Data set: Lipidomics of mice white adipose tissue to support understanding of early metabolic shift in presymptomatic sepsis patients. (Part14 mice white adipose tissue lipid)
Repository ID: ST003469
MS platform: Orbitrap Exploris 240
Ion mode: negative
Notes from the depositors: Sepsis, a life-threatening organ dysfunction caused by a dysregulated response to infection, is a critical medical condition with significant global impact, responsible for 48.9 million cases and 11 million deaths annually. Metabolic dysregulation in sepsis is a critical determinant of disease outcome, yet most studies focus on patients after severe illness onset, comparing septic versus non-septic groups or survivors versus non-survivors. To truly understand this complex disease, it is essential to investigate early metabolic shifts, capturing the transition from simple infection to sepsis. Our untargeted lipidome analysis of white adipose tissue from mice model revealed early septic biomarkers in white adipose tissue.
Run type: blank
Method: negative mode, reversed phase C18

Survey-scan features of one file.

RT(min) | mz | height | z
3.06 | 603.810 | 2.5e4 | -
3.06 | 374.132 | 2.4e4 | -
3.06 | 802.071 | 2.3e4 | -
3.07 | 212.911 | 4.9e4 | -
3.07 | 227.796 | 3.1e4 | -
3.11 | 644.787 | 2.5e4 | -
3.12 | 439.888 | 2.3e4 | -
3.13 | 309.174 | 3.2e4 | -
3.14 | 361.889 | 2.2e4 | -
3.15 | 299.919 | 2.3e4 | -
3.16 | 541.149 | 5.1e4 | -
3.16 | 473.270 | 4.7e4 | -
3.16 | 546.137 | 4.2e4 | -
3.16 | 505.172 | 3.9e4 | -
3.16 | 486.160 | 3.7e4 | -
3.16 | 544.140 | 3.3e4 | -
3.16 | 291.200 | 3.3e4 | -
3.16 | 562.150 | 2.5e4 | -
3.17 | 545.141 | 2.5e4 | -
3.17 | 480.170 | 2.4e4 | -
3.18 | 458.129 | 4.2e4 | -
3.18 | 513.169 | 3.4e4 | -
3.18 | 262.857 | 2.7e4 | -
3.18 | 236.929 | 2.3e4 | -
3.20 | 246.853 | 3.6e4 | -
3.20 | 203.060 | 2.3e4 | -
3.20 | 201.822 | 2.2e4 | -
3.21 | 229.882 | 2.9e4 | -
3.21 | 393.171 | 2.2e4 | -
3.23 | 665.138 | 3.5e4 | -
3.23 | 251.787 | 2.3e4 | -
3.23 | 225.002 | 2.3e4 | -
3.24 | 674.032 | 2.8e4 | -
3.24 | 635.760 | 2.8e4 | -
3.25 | 676.031 | 3.3e4 | -
3.25 | 768.791 | 2.4e4 | -
3.25 | 608.193 | 2.4e4 | -
3.25 | 492.831 | 2.3e4 | -
3.26 | 544.184 | 3.3e4 | -
3.28 | 492.899 | 2.5e4 | -
3.30 | 848.059 | 3.6e4 | 1
3.30 | 234.158 | 2.5e4 | -
3.31 | 343.910 | 2.5e4 | -
3.31 | 216.781 | 2.4e4 | -
3.32 | 515.115 | 2.8e4 | -
3.34 | 340.203 | 4.5e4 | -
3.34 | 506.133 | 3.6e4 | -
3.35 | 496.103 | 5.1e4 | -
3.35 | 204.940 | 3.5e4 | -
3.37 | 541.839 | 2.8e4 | -
3.38 | 681.942 | 5.5e4 | -
3.38 | 679.945 | 3.9e4 | -
3.38 | 710.031 | 3.0e4 | -
3.40 | 573.789 | 3.2e4 | -
3.40 | 589.833 | 2.3e4 | -
3.41 | 683.940 | 3.2e4 | -
3.41 | 227.796 | 2.7e4 | -
3.41 | 320.875 | 2.2e4 | -
3.42 | 306.919 | 2.3e4 | -
3.43 | 493.112 | 4.9e4 | -
3.43 | 535.289 | 3.2e4 | -
3.43 | 774.809 | 2.2e4 | -
3.46 | 450.845 | 2.5e4 | -
3.47 | 316.948 | 2.6e4 | -
3.47 | 305.900 | 2.4e4 | -
3.47 | 281.854 | 2.3e4 | -
3.48 | 608.193 | 2.4e4 | -
3.49 | 565.282 | 3.4e4 | -
3.49 | 660.825 | 2.2e4 | -
3.51 | 490.112 | 2.3e4 | -
3.53 | 336.930 | 2.3e4 | -
3.54 | 576.175 | 2.3e4 | -
3.56 | 254.924 | 2.2e4 | -
3.57 | 324.882 | 2.2e4 | -
3.57 | 247.840 | 2.2e4 | -
3.58 | 681.078 | 3.1e4 | -
3.58 | 589.834 | 2.6e4 | -
3.60 | 588.820 | 2.6e4 | -
3.61 | 446.846 | 3.5e4 | -
3.61 | 617.227 | 2.5e4 | -
3.61 | 466.161 | 2.4e4 | -
3.62 | 293.885 | 3.2e4 | -
3.62 | 712.772 | 2.6e4 | -
3.65 | 457.135 | 2.2e4 | -
3.67 | 234.912 | 2.5e4 | -
3.68 | 680.757 | 2.6e4 | -
3.68 | 564.148 | 2.3e4 | -
3.70 | 277.821 | 2.5e4 | -
3.71 | 241.883 | 2.9e4 | -
3.71 | 203.060 | 2.3e4 | -
3.72 | 566.836 | 2.6e4 | -
3.73 | 460.875 | 2.3e4 | -
3.73 | 320.876 | 2.2e4 | -
3.74 | 206.967 | 3.6e4 | -
3.74 | 379.936 | 2.8e4 | -
3.74 | 281.854 | 2.8e4 | -
3.74 | 216.781 | 2.5e4 | -
3.74 | 201.941 | 2.5e4 | -
3.74 | 248.887 | 2.3e4 | -
3.75 | 719.149 | 4.6e4 | -
3.75 | 504.804 | 2.5e4 | -
3.75 | 395.909 | 2.3e4 | -
3.75 | 768.792 | 2.2e4 | -
3.76 | 806.042 | 3.6e4 | 1
3.76 | 257.955 | 2.7e4 | -
3.76 | 850.005 | 2.5e4 | -
3.77 | 227.796 | 4.7e4 | -
3.77 | 635.760 | 2.9e4 | -
3.77 | 835.042 | 2.6e4 | -
3.77 | 256.941 | 2.2e4 | -
3.78 | 560.819 | 3.0e4 | -
3.78 | 626.253 | 2.7e4 | -
3.78 | 371.840 | 2.6e4 | -
3.78 | 367.907 | 2.5e4 | -
3.78 | 361.889 | 2.2e4 | -
3.80 | 243.947 | 2.3e4 | -
3.81 | 305.900 | 2.3e4 | -
3.82 | 233.915 | 3.5e4 | -
3.83 | 212.946 | 2.2e4 | -
3.84 | 712.774 | 2.2e4 | -
3.87 | 362.940 | 3.4e4 | -
3.89 | 589.833 | 2.8e4 | -
3.90 | 277.184 | 4.1e4 | -
3.91 | 687.774 | 3.6e4 | -
3.91 | 257.955 | 2.7e4 | -
3.91 | 603.810 | 2.6e4 | -
3.91 | 492.831 | 2.6e4 | -
3.91 | 566.835 | 2.2e4 | -
3.92 | 248.849 | 2.8e4 | -
3.92 | 541.839 | 2.6e4 | -
3.93 | 628.807 | 2.2e4 | -
3.94 | 546.183 | 2.6e4 | -
3.94 | 306.919 | 2.3e4 | -
3.94 | 201.822 | 2.2e4 | -
3.95 | 534.156 | 2.7e4 | -
3.95 | 584.206 | 2.6e4 | -
3.96 | 446.846 | 3.5e4 | -
3.96 | 256.822 | 2.4e4 | -
3.96 | 224.827 | 2.3e4 | -
3.97 | 208.936 | 2.3e4 | -
3.98 | 576.174 | 3.2e4 | -
3.98 | 621.788 | 2.4e4 | -
4.00 | 405.863 | 2.4e4 | -
4.00 | 411.881 | 2.3e4 | -
4.00 | 206.840 | 2.2e4 | -
4.01 | 241.883 | 2.3e4 | -
4.02 | 246.965 | 3.1e4 | -
4.02 | 644.787 | 2.5e4 | -
4.03 | 326.904 | 3.6e4 | -
4.03 | 500.141 | 3.5e4 | -
4.03 | 233.930 | 3.1e4 | -
4.03 | 227.931 | 2.5e4 | -
4.03 | 318.852 | 2.4e4 | -
4.03 | 539.020 | 2.3e4 | -
4.03 | 617.227 | 2.2e4 | -
4.04 | 504.115 | 2.8e4 | -
4.04 | 262.857 | 2.6e4 | -
4.04 | 202.940 | 2.4e4 | -
4.04 | 402.163 | 2.3e4 | -
4.05 | 442.111 | 2.9e4 | -
4.05 | 363.892 | 2.8e4 | -
4.05 | 693.790 | 2.6e4 | -
4.06 | 412.192 | 5.0e4 | -
4.06 | 383.189 | 3.4e4 | -
4.06 | 458.129 | 3.0e4 | -
4.06 | 359.871 | 2.8e4 | -
4.08 | 354.913 | 2.4e4 | -
4.11 | 362.940 | 3.1e4 | -
4.12 | 569.846 | 2.8e4 | -
4.12 | 411.881 | 2.5e4 | -
4.12 | 384.160 | 2.2e4 | -
4.13 | 491.359 | 2.8e4 | -
4.13 | 367.907 | 2.5e4 | -
4.13 | 584.206 | 2.4e4 | -
4.13 | 437.848 | 2.2e4 | -
4.14 | 718.005 | 5.0e4 | -
4.14 | 709.109 | 3.9e4 | -
4.14 | 588.820 | 2.6e4 | -
4.14 | 298.157 | 2.2e4 | -
4.15 | 720.003 | 3.9e4 | -
4.15 | 491.829 | 2.4e4 | -
4.16 | 750.050 | 4.4e4 | -
4.16 | 389.892 | 3.2e4 | -
4.16 | 343.910 | 2.7e4 | -
4.16 | 232.859 | 2.5e4 | -
4.17 | 748.052 | 4.8e4 | -
4.17 | 739.157 | 3.6e4 | -
4.20 | 574.177 | 4.3e4 | -
4.20 | 246.853 | 2.5e4 | -
4.22 | 293.884 | 2.7e4 | -
4.22 | 603.809 | 2.3e4 | -
4.24 | 541.839 | 2.7e4 | -
4.24 | 211.949 | 2.5e4 | -
4.24 | 631.818 | 2.4e4 | -
4.27 | 250.145 | 3.5e4 | -
4.27 | 323.885 | 2.6e4 | -
4.27 | 247.983 | 2.2e4 | -
4.28 | 546.183 | 2.5e4 | -
4.28 | 254.924 | 2.4e4 | -
4.28 | 635.760 | 2.2e4 | -
